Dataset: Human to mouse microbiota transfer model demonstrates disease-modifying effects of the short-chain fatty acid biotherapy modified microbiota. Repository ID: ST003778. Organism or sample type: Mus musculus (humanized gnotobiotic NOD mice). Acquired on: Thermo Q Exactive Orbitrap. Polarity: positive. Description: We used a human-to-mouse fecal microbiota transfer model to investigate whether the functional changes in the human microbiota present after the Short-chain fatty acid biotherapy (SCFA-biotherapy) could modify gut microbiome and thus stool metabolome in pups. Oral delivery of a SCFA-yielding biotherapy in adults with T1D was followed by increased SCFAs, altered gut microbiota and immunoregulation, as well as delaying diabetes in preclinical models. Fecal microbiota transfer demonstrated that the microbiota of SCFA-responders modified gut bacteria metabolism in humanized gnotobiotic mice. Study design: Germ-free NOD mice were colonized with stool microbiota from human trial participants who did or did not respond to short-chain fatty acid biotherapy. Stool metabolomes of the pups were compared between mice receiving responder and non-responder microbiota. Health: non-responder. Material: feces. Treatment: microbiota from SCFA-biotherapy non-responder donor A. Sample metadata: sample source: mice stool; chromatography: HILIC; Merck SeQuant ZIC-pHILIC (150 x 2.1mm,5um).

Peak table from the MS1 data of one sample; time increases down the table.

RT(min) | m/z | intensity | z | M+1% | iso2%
9.22 | 180.1154 | 2.1e6 | - | - | -
9.22 | 187.1084 | 2.0e6 | - | - | -
9.22 | 146.0604 | 1.4e6 | - | - | -
9.22 | 310.1773 | 1.1e6 | - | - | -
9.22 | 181.0988 | 1.1e6 | - | - | -
9.22 | 263.1326 | 9.9e5 | - | - | -
9.23 | 99.0442 | 2.4e6 | - | - | -
9.23 | 338.1722 | 1.3e6 | - | - | -
9.25 | 367.1496 | 1.6e6 | - | - | -
9.26 | 150.1129 | 5.1e6 | - | - | -
9.26 | 286.1424 | 3.6e6 | - | - | -
9.26 | 276.1590 | 1.3e6 | - | - | -
9.26 | 418.1710 | 1.0e6 | - | - | -
9.28 | 216.0696 | 3.2e6 | - | - | -
9.28 | 257.1501 | 2.1e6 | - | - | -
9.28 | 361.1690 | 1.6e6 | - | - | -
9.28 | 250.0716 | 9.9e5 | - | - | -
9.28 | 413.1615 | 9.8e5 | - | - | -
9.30 | 322.1437 | 4.1e6 | - | - | -
9.30 | 293.1109 | 2.5e6 | - | - | -
9.30 | 371.1455 | 1.8e6 | - | - | -
9.30 | 212.1287 | 1.8e6 | - | - | -
9.30 | 321.1574 | 1.3e6 | - | - | -
9.30 | 366.2136 | 1.2e6 | - | - | -
9.30 | 406.2085 | 1.2e6 | - | - | -
9.31 | 409.1726 | 2.3e6 | - | - | -
9.31 | 424.1821 | 2.0e6 | - | - | -
9.33 | 253.0933 | 3.5e6 | - | - | -
9.33 | 208.1184 | 3.2e6 | - | - | -
9.33 | 275.0756 | 2.7e6 | - | - | -
9.33 | 332.1338 | 2.7e6 | - | - | -
9.33 | 334.1289 | 2.3e6 | - | - | -
9.33 | 387.2719 | 1.3e6 | - | - | -
9.33 | 262.0808 | 1.0e6 | - | - | -
9.34 | 252.1083 | 3.7e6 | - | - | -
9.34 | 293.1492 | 1.8e6 | - | - | -
9.34 | 218.0818 | 1.5e6 | - | - | -
9.34 | 177.0333 | 1.1e6 | - | - | -
9.36 | 111.0441 | 4.1e6 | - | - | -
9.36 | 252.1234 | 3.4e6 | - | - | -
9.36 | 172.1085 | 3.3e6 | - | - | -
9.36 | 354.2023 | 2.2e6 | - | - | -
9.36 | 241.1018 | 1.9e6 | - | - | -
9.36 | 169.0693 | 1.1e6 | - | - | -
9.37 | 262.1655 | 4.3e6 | 1 | 21 | -
9.37 | 218.0928 | 1.6e6 | - | - | -
9.37 | 232.0612 | 1.1e6 | - | - | -
9.39 | 313.0899 | 3.2e6 | - | - | -
9.39 | 267.1206 | 1.5e6 | - | - | -
9.39 | 175.1083 | 1.4e6 | - | - | -
9.39 | 310.1136 | 1.1e6 | - | - | -
9.40 | 186.1131 | 1.8e6 | - | - | -
9.40 | 243.1068 | 1.6e6 | - | - | -
9.40 | 354.1181 | 1.5e6 | - | - | -
9.40 | 215.1114 | 1.3e6 | - | - | -
9.40 | 191.0822 | 1.1e6 | - | - | -
9.40 | 110.0603 | 1.0e6 | - | - | -
9.42 | 334.0929 | 3.0e6 | - | - | -
9.42 | 272.1271 | 2.0e6 | - | - | -
9.42 | 227.1282 | 1.5e6 | - | - | -
9.42 | 302.1595 | 1.0e6 | - | - | -
9.43 | 278.0888 | 3.6e6 | - | - | -
9.43 | 169.0500 | 2.0e6 | - | - | -
9.43 | 291.0871 | 1.2e6 | - | - | -
9.43 | 233.0923 | 1.1e6 | - | - | -
9.43 | 373.1605 | 1.1e6 | - | - | -
9.45 | 387.1761 | 4.0e6 | - | - | -
9.45 | 187.0720 | 3.4e6 | - | - | -
9.45 | 278.1025 | 2.2e6 | - | - | -
9.45 | 241.1552 | 2.0e6 | - | - | -
9.45 | 347.1575 | 1.8e6 | - | - | -
9.45 | 126.0664 | 1.4e6 | - | - | -
9.45 | 303.1348 | 1.3e6 | - | - | -
9.45 | 385.1711 | 1.0e6 | - | - | -
9.46 | 288.1245 | 3.7e6 | - | - | -
9.46 | 364.1597 | 1.6e6 | - | - | -
9.46 | 309.0963 | 1.5e6 | - | - | -
9.46 | 348.1648 | 1.1e6 | - | - | -
9.46 | 350.2075 | 1.0e6 | - | - | -
9.46 | 316.1016 | 9.9e5 | - | - | -
9.48 | 245.1498 | 2.0e6 | - | - | -
9.48 | 241.0708 | 1.9e6 | - | - | -
9.48 | 315.1053 | 1.3e6 | - | - | -
9.48 | 427.1713 | 1.2e6 | - | - | -
9.48 | 405.1649 | 1.1e6 | - | - | -
9.48 | 178.0868 | 1.0e6 | - | - | -
9.48 | 397.1971 | 1.0e6 | - | - | -
9.49 | 396.1913 | 1.6e6 | - | - | -
9.51 | 152.0709 | 3.6e6 | - | - | -
9.51 | 224.1035 | 2.3e6 | - | - | -
9.51 | 158.1180 | 1.2e6 | - | - | -
9.52 | 225.1236 | 2.9e6 | - | - | -
9.52 | 386.1439 | 2.1e6 | - | - | -
9.52 | 364.1385 | 1.4e6 | - | - | -
9.52 | 335.1610 | 1.2e6 | - | - | -
9.52 | 233.0661 | 1.1e6 | - | - | -
9.54 | 213.1239 | 5.2e6 | - | - | -
9.54 | 341.2631 | 1.3e6 | - | - | -
9.55 | 229.1550 | 3.9e6 | - | - | -
9.55 | 112.0395 | 3.5e6 | - | - | -
